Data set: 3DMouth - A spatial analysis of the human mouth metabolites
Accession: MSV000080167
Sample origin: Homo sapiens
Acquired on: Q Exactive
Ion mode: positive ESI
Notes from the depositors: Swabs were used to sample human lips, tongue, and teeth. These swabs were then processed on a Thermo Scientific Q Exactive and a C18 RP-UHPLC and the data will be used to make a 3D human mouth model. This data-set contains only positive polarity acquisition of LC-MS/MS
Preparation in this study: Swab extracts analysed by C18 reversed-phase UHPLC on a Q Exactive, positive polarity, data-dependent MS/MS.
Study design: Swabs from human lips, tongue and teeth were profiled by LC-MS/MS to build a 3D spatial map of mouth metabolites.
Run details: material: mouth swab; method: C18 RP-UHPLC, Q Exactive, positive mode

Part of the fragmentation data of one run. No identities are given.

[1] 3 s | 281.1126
masses = [89.0602, 107.0705, 121.0773, 147.0552, 149.0724, 150.0276, 175.0502, 193.0640, 193.0970, 194.1026, 219.0763, 220.0794, 237.0657, 237.0867, 238.0927]
heights = [29, 29, 2, 12, 5, 3, 20, 8, 28, 3, 100, 14, 2, 38, 5]

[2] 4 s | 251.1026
masses = [85.1022, 87.0446, 89.0611, 103.0756, 121.0771, 133.0874, 147.0559, 149.0723, 163.1250, 175.0502, 184.1857, 189.1035, 193.0609, 194.0663, 197.1184, 225.0443, 251.1022]
heights = [3, 33, 24, 51, 12, 6, 5, 7, 5, 44, 4, 6, 66, 5, 5, 4, 100]

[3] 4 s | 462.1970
masses = [77.9067, 83.0502, 87.0453, 99.0445, 111.0390, 111.0455, 113.0610, 127.0771, 129.0557, 140.0716, 153.1221, 155.0702, 156.0752, 165.8710, 173.0833, 215.0919, 217.1093, 243.1252, 336.0416, 389.1870, 431.1920, 432.2007]
heights = [3, 7, 3, 24, 3, 20, 6, 4, 5, 5, 3, 100, 5, 3, 18, 24, 6, 7, 3, 5, 52, 21]

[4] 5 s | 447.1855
masses = [83.0506, 99.0449, 103.0405, 111.0458, 125.0247, 125.0606, 128.9247, 129.0560, 155.0701, 169.0518, 170.9194, 173.0829, 215.0944, 217.1096, 231.0872]
heights = [7, 6, 6, 36, 10, 7, 6, 12, 100, 24, 7, 32, 35, 24, 8]

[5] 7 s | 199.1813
masses = [75.1009, 83.0501, 83.0869, 85.0658, 99.0449, 100.0760, 107.0869, 109.0658, 111.0384, 111.0455, 111.1184, 114.0562, 114.0917, 115.1353, 116.1449, 117.1031, 127.0767, 129.0553, 155.0699, 157.1583, 184.9818, 199.1802]
heights = [8, 6, 25, 7, 8, 75, 7, 5, 8, 34, 28, 30, 40, 5, 32, 6, 6, 8, 53, 6, 6, 100]

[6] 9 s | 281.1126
masses = [89.0611, 107.0705, 121.0771, 147.0553, 149.0722, 175.0526, 193.0625, 193.0969, 219.0762, 220.0797, 237.0865, 238.0935]
heights = [28, 28, 3, 10, 2, 14, 3, 29, 100, 15, 30, 7]

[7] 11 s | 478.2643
masses = [76.9279, 78.9311, 111.0335, 111.0451, 129.0560, 155.0700, 156.0746, 173.0831, 217.1107, 325.0856, 348.1575, 389.1871, 393.2581, 433.2059, 434.2097, 435.2225, 478.2646]
heights = [2, 3, 2, 5, 2, 69, 8, 17, 13, 3, 3, 12, 3, 100, 29, 3, 60]

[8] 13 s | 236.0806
masses = [90.9777, 111.0454, 155.0700, 159.0684, 163.0298, 169.9327, 173.0808, 181.0399, 183.9121, 185.9307, 193.1001, 201.9224, 203.9411, 213.9223, 214.0892, 214.9225, 217.1085, 219.9343, 231.9366, 236.0802]
heights = [4, 5, 24, 2, 11, 28, 9, 2, 21, 4, 5, 21, 21, 100, 8, 8, 2, 8, 14, 29]

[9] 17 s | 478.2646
masses = [75.0776, 80.9488, 90.9778, 96.9230, 98.9199, 112.8969, 122.9246, 154.9436, 155.0712, 169.9882, 172.9555, 190.9135, 191.0420, 207.0176, 207.9742, 214.9657, 232.9771, 241.0068, 253.0194, 258.9023, 275.9624, 298.9871, 313.0401, 331.0414, 342.0567, 359.0044, 377.0215, 419.0344]
heights = [5, 9, 22, 10, 13, 11, 83, 6, 7, 35, 5, 13, 8, 28, 8, 24, 6, 7, 6, 10, 7, 9, 18, 6, 9, 100, 12, 12]

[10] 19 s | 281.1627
masses = [96.9221, 98.9193, 112.8959, 114.0915, 114.8932, 115.0949, 150.0774, 158.1174, 207.0140, 223.9459, 245.1856, 246.1889]
heights = [8, 2, 9, 51, 3, 3, 2, 14, 4, 3, 100, 14]

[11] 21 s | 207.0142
masses = [76.0763, 80.9483, 82.9454, 84.9602, 86.0969, 96.9221, 100.0762, 106.0241, 116.1071, 117.1107, 130.1590, 132.1019, 133.1056, 139.0865, 146.9816, 148.9350, 149.0613, 150.9766, 156.9746, 164.9297, 165.0095, 174.9874, 179.1077, 184.0126, 184.9722, 192.0763, 202.9801, 207.0170]
heights = [51, 40, 10, 7, 4, 25, 4, 12, 11, 7, 16, 100, 8, 8, 23, 15, 8, 7, 6, 8, 5, 6, 4, 10, 10, 9, 10, 44]

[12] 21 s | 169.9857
masses = [88.9531, 89.0713, 96.0685, 96.9221, 100.0760, 100.9913, 109.0762, 112.8959, 119.0016, 119.0302, 124.0869, 124.9374, 126.0298, 137.0405, 141.0405, 146.9965, 147.0247, 151.0475, 152.0215, 152.0318, 152.0508, 165.0069, 165.0350, 169.9856]
heights = [2, 9, 2, 30, 3, 9, 6, 100, 9, 5, 16, 8, 5, 3, 8, 4, 7, 16, 3, 8, 2, 8, 3, 69]

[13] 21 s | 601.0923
masses = [96.9221, 98.9193, 112.8959, 114.8932, 116.8926, 164.9328, 180.9063, 185.9601, 196.8808, 201.9336, 207.0173, 222.8920, 223.9462, 259.8954, 347.1002, 365.1042, 527.1575, 528.1611, 543.1321, 544.1444]
heights = [100, 23, 87, 37, 6, 5, 4, 8, 5, 21, 5, 3, 9, 3, 3, 6, 57, 11, 12, 3]

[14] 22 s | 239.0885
masses = [80.9484, 89.0612, 108.0821, 112.8959, 114.8933, 129.0539, 130.1590, 131.1627, 163.0294, 164.9302, 172.9545, 180.8822, 180.9046, 181.9819, 182.9028, 186.9886, 196.8808, 197.9869, 199.9897, 202.9785, 215.9974, 239.0886]
heights = [5, 2, 3, 30, 12, 5, 100, 7, 2, 6, 2, 3, 69, 6, 5, 6, 4, 4, 17, 4, 3, 48]

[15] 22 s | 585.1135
masses = [80.9491, 96.9232, 112.8959, 114.8946, 180.9053, 185.9595, 196.8808, 201.9336, 207.9753, 243.9220, 347.1004, 365.1047, 376.9474, 527.1576, 528.1612]
heights = [5, 6, 55, 19, 2, 18, 4, 8, 3, 4, 4, 9, 2, 100, 21]

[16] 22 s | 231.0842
masses = [80.9484, 82.9454, 84.9609, 85.0289, 86.0614, 86.0969, 94.9309, 96.9221, 100.0761, 112.8959, 114.0927, 114.8933, 116.8923, 130.0878, 142.0175, 146.9624, 159.0458, 160.0282, 171.0669, 173.0804, 190.9141, 196.8803, 203.0339, 204.0206, 214.0600, 215.0814, 221.0480, 231.0841]
heights = [11, 7, 1, 29, 3, 8, 2, 3, 7, 20, 3, 24, 1, 2, 4, 1, 1, 4, 2, 8, 2, 3, 8, 2, 1, 4, 4, 100]

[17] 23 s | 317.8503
masses = [80.9492, 84.0455, 96.9221, 98.9203, 112.8959, 114.8946, 132.1019, 135.0046, 140.9129, 164.9322, 169.9856, 172.9543, 185.9597, 188.1306, 191.0427, 201.9334, 201.9671, 203.9337, 223.9459, 264.9881]
heights = [6, 2, 26, 6, 100, 10, 7, 6, 3, 4, 14, 3, 11, 12, 4, 48, 2, 4, 16, 3]

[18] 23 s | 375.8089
masses = [80.9491, 96.9232, 98.9201, 112.8959, 114.8931, 132.1034, 135.0042, 164.9313, 169.9882, 180.9052, 185.9598, 196.8802, 201.9335, 207.0155, 207.9747, 223.9496, 229.9824, 250.9953, 259.8942, 268.9601, 286.9050, 286.9692, 295.0210, 304.9136, 320.8124, 323.0179, 358.9943, 367.0462]
heights = [10, 32, 3, 100, 28, 3, 7, 7, 24, 3, 66, 13, 62, 4, 13, 21, 7, 3, 3, 4, 11, 3, 3, 15, 9, 4, 3, 3]

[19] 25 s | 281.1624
masses = [89.0601, 112.8960, 114.0915, 115.0949, 150.0773, 158.1174, 169.9851, 193.0967, 219.0762, 245.1856, 246.1888]
heights = [2, 6, 47, 2, 8, 13, 2, 2, 5, 100, 14]

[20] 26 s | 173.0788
masses = [83.0497, 84.9602, 88.9689, 90.9036, 90.9481, 100.0760, 100.9913, 101.0600, 102.9705, 105.9350, 111.0442, 113.9639, 114.0915, 114.9716, 116.0709, 119.0016, 123.9454, 128.9507, 129.0546, 131.9297, 131.9757, 146.9612, 146.9982, 149.9402, 151.9396, 155.0700, 165.0068, 173.0785]
heights = [3, 10, 2, 5, 2, 5, 8, 3, 2, 5, 6, 3, 14, 3, 2, 7, 6, 13, 5, 4, 1, 10, 3, 12, 5, 7, 9, 100]

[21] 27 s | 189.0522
masses = [84.0821, 84.9602, 85.0297, 86.0969, 87.0454, 99.0455, 100.0760, 100.9924, 114.0917, 116.9861, 118.0863, 119.0015, 128.0721, 128.9508, 130.1605, 134.9965, 144.1382, 145.0761, 146.9611, 149.0707, 161.0833, 163.0274, 165.0091, 166.9977, 171.0573, 179.0252, 184.0121, 189.0530]
heights = [6, 9, 10, 100, 7, 7, 30, 8, 12, 9, 16, 16, 7, 21, 6, 11, 15, 17, 13, 9, 12, 23, 6, 9, 14, 6, 13, 15]

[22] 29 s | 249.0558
masses = [80.9491, 84.9612, 85.0296, 87.0453, 100.0219, 100.1131, 111.0456, 112.8969, 114.8941, 115.0765, 116.0178, 118.0864, 126.0229, 129.0560, 136.0618, 144.0125, 146.0267, 162.0238, 175.0512, 191.0423, 192.0786, 193.0635, 203.0484, 204.0547, 205.0470, 221.0343, 226.9261, 249.0565]
heights = [11, 11, 3, 3, 19, 4, 12, 6, 4, 5, 10, 60, 4, 5, 44, 4, 17, 13, 4, 4, 4, 9, 100, 5, 3, 5, 8, 35]

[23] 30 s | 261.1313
masses = [83.0506, 85.0289, 98.9856, 100.0769, 101.0610, 111.0457, 114.0916, 114.1287, 127.0764, 129.0561, 132.1019, 142.0322, 149.0254, 155.0722, 156.0758, 158.1174, 170.0292, 173.0808, 199.9927, 217.1095, 244.0937, 261.1352]
heights = [5, 10, 7, 4, 3, 9, 28, 2, 2, 5, 100, 8, 8, 50, 5, 12, 4, 15, 5, 2, 2, 88]

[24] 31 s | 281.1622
masses = [88.0770, 89.0601, 107.0704, 114.0915, 115.0957, 120.0814, 130.1592, 131.1633, 136.0633, 150.0775, 158.1177, 175.0525, 193.0974, 219.0764, 237.0869, 245.1856, 246.1893, 268.8940]
heights = [5, 10, 8, 46, 2, 2, 9, 3, 6, 9, 13, 5, 7, 21, 9, 100, 14, 2]

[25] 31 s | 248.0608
masses = [80.9488, 84.9609, 85.0296, 100.0227, 100.0770, 111.0454, 112.8971, 114.0915, 115.0769, 115.0964, 116.0175, 116.0982, 118.0864, 129.0555, 136.0635, 143.0714, 146.0285, 155.0721, 161.0821, 173.0825, 178.0556, 191.0404, 203.0484, 215.0924, 217.1106, 222.0467, 224.9655, 248.0618]
heights = [7, 16, 9, 16, 7, 26, 25, 33, 19, 19, 7, 9, 100, 10, 90, 6, 18, 17, 8, 7, 7, 9, 74, 10, 18, 16, 11, 76]

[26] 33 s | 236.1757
masses = [88.0761, 89.0609, 148.0886, 149.0708, 149.1089, 155.0700, 163.0300, 176.0838, 183.9145, 192.1157, 207.1364, 208.1398, 213.9252, 213.9407, 236.1755]
heights = [43, 2, 5, 20, 3, 8, 4, 4, 3, 3, 100, 12, 9, 2, 54]

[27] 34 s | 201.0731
masses = [80.9489, 83.0867, 84.9608, 86.0978, 102.0928, 112.0766, 114.0564, 114.0916, 116.1081, 116.1435, 117.1477, 120.1020, 125.9624, 128.9521, 130.9675, 130.9830, 132.1035, 140.9127, 146.9628, 148.9782, 155.0720, 155.9765, 159.0931, 171.0650, 177.9573, 179.9928, 185.0736, 201.0731]
heights = [1, 1, 2, 3, 11, 1, 3, 17, 1, 11, 1, 11, 1, 2, 1, 1, 3, 2, 1, 1, 3, 4, 2, 1, 2, 3, 7, 100]

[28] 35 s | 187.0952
masses = [85.0290, 86.0969, 88.0229, 90.9483, 99.0444, 100.0771, 105.9350, 111.0455, 113.9652, 114.1292, 123.9455, 128.9507, 132.1020, 135.9469, 136.9551, 143.1178, 145.0493, 145.0759, 146.9611, 153.9579, 155.0703, 163.9424, 171.0575, 171.1513, 172.0593, 181.9508, 184.0154, 187.0944]
heights = [11, 30, 11, 11, 12, 13, 11, 5, 6, 5, 14, 12, 20, 8, 6, 10, 5, 15, 11, 5, 13, 19, 100, 4, 7, 14, 5, 85]

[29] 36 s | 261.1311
masses = [83.0507, 84.9606, 89.0607, 98.9856, 111.0455, 112.0771, 114.0915, 114.1288, 127.0770, 129.0559, 132.1019, 149.0235, 155.0701, 156.0757, 158.1176, 173.0833, 197.1314, 229.0716, 261.1307]
heights = [1, 1, 1, 1, 2, 1, 4, 1, 1, 1, 11, 2, 11, 1, 2, 4, 1, 1, 100]

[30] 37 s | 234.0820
masses = [83.0502, 85.0297, 86.0329, 86.0977, 87.0454, 88.0762, 89.0610, 101.0612, 103.0397, 111.0441, 113.9652, 128.0721, 129.0546, 131.9755, 149.0731, 155.0701, 163.0302, 171.0670, 173.0807, 174.0863, 188.9266, 193.9299, 199.0988, 207.1365, 210.9530, 211.9412, 214.0892, 217.1103]
heights = [8, 36, 15, 16, 20, 48, 19, 28, 11, 52, 21, 20, 27, 9, 23, 77, 21, 22, 100, 14, 9, 37, 8, 31, 17, 35, 26, 59]

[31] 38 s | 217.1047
masses = [83.0496, 85.0653, 89.0601, 101.0600, 111.0442, 112.0475, 114.0915, 127.0753, 129.0546, 155.0701, 156.0735, 172.9529, 173.0807, 174.0843, 194.9434, 199.0962, 200.0431, 217.1046]
heights = [3, 1, 1, 3, 10, 1, 1, 1, 3, 16, 2, 1, 14, 1, 1, 2, 1, 100]

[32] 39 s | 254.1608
masses = [87.0453, 89.0602, 103.0768, 107.0706, 133.0876, 148.1139, 149.0708, 150.0758, 175.0527, 175.1254, 192.0523, 192.0766, 193.0822, 193.0998, 209.1030, 210.1062, 213.9258, 239.1490]
heights = [2, 16, 3, 6, 5, 3, 50, 3, 3, 3, 4, 100, 12, 16, 55, 7, 2, 5]

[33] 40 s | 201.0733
masses = [83.0503, 84.9607, 86.0968, 90.9486, 100.0766, 101.0606, 102.0927, 111.0384, 111.0457, 114.0565, 114.0916, 116.1435, 120.1030, 128.9518, 129.0560, 132.1019, 132.9608, 146.9624, 148.9779, 149.0131, 155.0720, 155.9766, 159.0937, 173.0730, 177.9573, 179.0017, 185.0737, 201.0734]
heights = [1, 1, 3, 1, 1, 1, 2, 1, 2, 2, 8, 6, 1, 1, 2, 4, 1, 1, 1, 1, 2, 2, 2, 1, 1, 1, 4, 100]

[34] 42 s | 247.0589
masses = [83.0503, 84.9608, 86.0970, 88.0404, 100.0769, 103.0400, 111.0454, 114.0916, 115.0950, 118.0878, 124.0878, 132.1036, 143.0718, 158.1197, 159.1228, 166.0879, 177.0452, 192.0785, 201.1259, 203.0503, 204.0802, 215.0887, 216.0952, 221.0730, 224.9313, 229.1003, 231.0911, 247.0589]
heights = [1, 1, 5, 1, 1, 2, 3, 21, 14, 3, 1, 4, 1, 3, 4, 1, 1, 1, 4, 2, 3, 16, 1, 3, 3, 4, 3, 100]

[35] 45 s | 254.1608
masses = [89.0601, 103.0392, 133.0858, 148.1123, 149.0708, 175.0496, 175.1226, 192.0765, 193.0797, 193.0970, 209.1030, 210.1063, 213.9224, 239.1484]
heights = [11, 2, 6, 2, 12, 3, 3, 100, 12, 3, 58, 7, 2, 6]

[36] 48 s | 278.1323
masses = [84.9605, 88.0770, 100.1124, 101.1170, 111.0454, 128.0706, 129.0556, 149.0231, 150.0282, 150.0891, 155.0721, 173.0811, 186.0506, 192.0794, 193.0995, 200.9203, 213.9251, 217.1098, 219.0593, 228.9157, 236.1731, 243.8220, 251.0809, 251.1668, 254.9130, 261.1362, 274.9241, 278.1340]
heights = [4, 100, 71, 10, 13, 20, 3, 71, 3, 3, 15, 27, 8, 19, 13, 6, 4, 11, 4, 3, 3, 3, 3, 10, 3, 9, 3, 21]

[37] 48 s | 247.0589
masses = [83.0500, 84.9607, 86.0974, 90.9488, 100.0769, 105.0175, 111.0452, 114.0915, 115.0949, 116.0968, 118.0872, 129.0558, 132.1030, 158.1188, 159.1227, 161.0822, 161.9622, 171.9837, 181.0201, 182.0196, 192.9138, 201.1249, 203.0244, 210.9233, 215.0910, 221.0357, 224.9294, 247.0590]
heights = [2, 3, 3, 2, 3, 2, 3, 35, 28, 2, 3, 2, 3, 3, 12, 3, 3, 2, 9, 7, 2, 4, 5, 3, 2, 2, 4, 100]

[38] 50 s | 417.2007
masses = [83.0504, 101.0610, 111.0457, 118.0880, 129.0560, 139.8221, 140.0698, 140.1257, 149.0721, 155.0703, 156.0749, 160.8788, 173.0831, 174.0848, 192.0765, 193.0819, 209.1030, 210.1089, 217.0920, 217.1105, 218.1129, 219.8934, 289.0408, 290.0455]
heights = [3, 3, 12, 3, 3, 2, 3, 2, 3, 27, 3, 3, 20, 4, 100, 11, 56, 4, 3, 14, 3, 3, 21, 4]

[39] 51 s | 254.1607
masses = [87.0446, 89.0602, 103.0392, 103.0759, 133.0858, 148.1120, 149.0708, 175.0502, 175.1230, 192.0765, 193.0803, 209.1031, 210.1068, 213.9221, 239.1485]
heights = [2, 18, 4, 3, 11, 3, 9, 3, 3, 100, 12, 59, 7, 3, 11]

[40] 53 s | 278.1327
masses = [84.9609, 88.0761, 100.0766, 100.1124, 101.1168, 111.0457, 128.0722, 149.0232, 155.0707, 173.0807, 186.0519, 192.0766, 193.0995, 200.9201, 213.9244, 217.1094, 218.9324, 219.0601, 228.9161, 251.1666, 254.9127, 256.9103, 261.1356, 262.1199, 272.9261, 278.1335]
heights = [2, 100, 3, 73, 11, 4, 13, 48, 13, 14, 9, 15, 9, 5, 3, 3, 3, 4, 3, 9, 6, 4, 3, 3, 3, 21]

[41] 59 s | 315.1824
masses = [89.0607, 102.0926, 103.0762, 106.0665, 108.0693, 122.0848, 123.0918, 124.0967, 147.0665, 149.0612, 149.0715, 159.0667, 166.1003, 167.1179, 175.0883, 176.0937, 193.0971, 216.1232, 226.1667, 246.2433, 271.0323, 289.0440, 315.1870]
heights = [7, 3, 2, 3, 4, 4, 100, 13, 2, 8, 7, 3, 3, 29, 5, 3, 19, 26, 3, 2, 3, 2, 17]

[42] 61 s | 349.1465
masses = [114.0926, 114.1287, 136.0632, 140.0699, 155.0713, 173.0818, 217.1073, 305.1230, 349.1464]
heights = [3, 5, 4, 16, 8, 3, 3, 2, 100]

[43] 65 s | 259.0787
masses = [83.0502, 84.9609, 86.0973, 87.0453, 89.0254, 89.0611, 111.0443, 114.0929, 125.0606, 127.0763, 129.0558, 132.1033, 149.0254, 155.0701, 157.0488, 173.0834, 187.0598, 215.0540, 215.0945, 237.9115]
heights = [6, 4, 3, 11, 2, 5, 23, 26, 3, 4, 3, 4, 12, 100, 6, 26, 18, 4, 5, 14]

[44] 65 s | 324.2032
masses = [88.0762, 89.0805, 97.0296, 111.0456, 112.0514, 129.0561, 155.0702, 156.0751, 173.0832, 174.0858, 192.0766, 217.1071, 218.1134, 219.1145, 262.1205, 279.1450, 280.1483]
heights = [100, 7, 3, 8, 3, 2, 13, 2, 14, 3, 28, 26, 9, 2, 3, 62, 14]

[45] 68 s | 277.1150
masses = [84.9607, 88.0409, 88.0762, 96.0483, 111.0451, 120.0825, 128.0721, 129.8531, 149.0252, 155.0721, 173.0834, 192.0770, 213.9255, 250.0531, 253.8853, 254.8861, 254.9130, 272.9229, 277.1156]
heights = [2, 1, 55, 1, 2, 1, 2, 1, 13, 6, 6, 16, 2, 2, 6, 2, 5, 3, 100]

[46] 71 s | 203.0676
masses = [84.9607, 85.0295, 87.0453, 99.0444, 100.0769, 111.0452, 113.0609, 114.0925, 115.0404, 123.9464, 128.9522, 129.0559, 139.9840, 143.0716, 146.0601, 146.9622, 159.0671, 159.0935, 163.9296, 163.9425, 175.0886, 181.9525, 185.0143, 185.0724, 187.0893, 188.0732, 194.9449, 203.0674]
heights = [7, 3, 9, 17, 6, 4, 3, 7, 3, 2, 4, 3, 8, 2, 23, 3, 2, 9, 3, 11, 3, 4, 3, 2, 8, 26, 3, 100]

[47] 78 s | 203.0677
masses = [84.9605, 87.0450, 90.9488, 99.0453, 100.0546, 100.0772, 101.0609, 111.0453, 114.0855, 114.0930, 115.0400, 116.9676, 128.9525, 129.0561, 139.9840, 146.0611, 146.9626, 149.0723, 159.0344, 159.0665, 159.0933, 163.9425, 175.0880, 178.0978, 181.9527, 187.0879, 188.0724, 203.0674]
heights = [2, 2, 1, 2, 1, 5, 2, 2, 1, 5, 2, 1, 2, 1, 7, 2, 1, 1, 1, 1, 2, 5, 1, 1, 2, 2, 2, 100]

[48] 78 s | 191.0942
masses = [80.9463, 83.0497, 87.0452, 101.0600, 102.0644, 105.9632, 107.9602, 111.0443, 116.9663, 121.0761, 124.0771, 129.0546, 133.0648, 139.9820, 140.9836, 141.9804, 147.0669, 147.0936, 149.0709, 155.0701, 163.0293, 167.9769, 168.9778, 169.9763, 173.0808, 174.0864, 175.0523, 175.0889]
heights = [5, 19, 4, 59, 6, 10, 10, 55, 35, 9, 5, 35, 9, 51, 4, 4, 7, 6, 38, 46, 6, 78, 8, 7, 100, 12, 6, 12]

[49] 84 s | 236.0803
masses = [83.0501, 84.9607, 87.0453, 89.0601, 101.0609, 111.0455, 133.0860, 155.0722, 163.0277, 169.9328, 172.0582, 173.0831, 174.0861, 183.9147, 185.9292, 193.0085, 193.0993, 201.9224, 203.9380, 209.0029, 213.9225, 214.0888, 214.9263, 217.1100, 219.9361, 221.0685, 231.9369, 236.0806]
heights = [3, 3, 10, 12, 4, 11, 12, 39, 17, 26, 4, 15, 4, 16, 4, 18, 8, 16, 19, 4, 100, 8, 11, 11, 9, 4, 16, 47]

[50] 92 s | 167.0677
masses = [80.9464, 84.9602, 102.9706, 105.9645, 109.0663, 115.9709, 116.9663, 120.9809, 123.0933, 124.0758, 126.0914, 126.9731, 127.0755, 127.0962, 139.9820, 143.9988, 144.9629, 149.0255, 149.0729, 167.0679]
heights = [4, 59, 19, 6, 3, 3, 37, 9, 4, 6, 100, 3, 13, 3, 34, 4, 8, 3, 7, 49]

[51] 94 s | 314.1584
masses = [87.0454, 89.0602, 102.0916, 103.0393, 103.0758, 106.0653, 108.0696, 123.0917, 123.1183, 124.0954, 133.0875, 149.0728, 150.0746, 166.0975, 192.0764, 271.1548, 314.1608]
heights = [3, 5, 19, 7, 2, 5, 3, 100, 5, 7, 3, 26, 3, 7, 2, 4, 5]
